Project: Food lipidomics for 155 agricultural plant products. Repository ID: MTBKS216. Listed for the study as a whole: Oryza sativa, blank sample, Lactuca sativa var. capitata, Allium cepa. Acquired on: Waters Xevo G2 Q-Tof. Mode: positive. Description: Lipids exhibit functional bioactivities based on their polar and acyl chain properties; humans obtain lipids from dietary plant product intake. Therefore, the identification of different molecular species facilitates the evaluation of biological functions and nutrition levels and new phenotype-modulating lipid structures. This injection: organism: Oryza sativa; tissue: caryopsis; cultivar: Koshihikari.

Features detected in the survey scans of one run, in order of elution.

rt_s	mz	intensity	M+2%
734	310.229	1.0e3	-
734	207.161	6.3e2	-
734	876.785	5.9e2	-
735	171.142	8.3e2	-
735	157.084	7.7e2	-
736	195.125	8.9e2	-
736	427.375	1.8e3	-
736	399.349	1.2e3	-
736	449.338	8.8e2	-
736	1030.979	8.0e2	-
736	171.100	6.8e2	-
737	309.227	7.1e2	-
737	167.105	7.1e2	-
737	420.316	1.8e3	-
737	113.060	6.0e2	-
738	188.956	1.4e3	-
738	171.150	9.9e2	-
738	115.075	7.2e2	-
738	293.175	7.1e2	-
738	399.349	1.3e3	-
738	183.101	8.9e2	-
738	128.108	6.0e2	-
738	1069.991	1.5e3	-
738	519.290	9.2e2	-
739	207.161	8.8e2	-
739	213.112	6.6e2	-
739	211.132	1.1e3	-
739	1031.960	1.0e3	-
739	896.770	6.3e2	-
739	327.075	6.1e2	-
740	151.097	1.1e3	-
740	157.090	7.0e2	-
740	1030.979	6.5e2	-
740	428.377	6.5e2	-
741	197.119	9.4e2	-
741	213.114	8.4e2	-
741	207.157	6.9e2	-
741	157.084	6.5e2	-
741	223.130	6.1e2	-
741	123.086	1.0e3	-
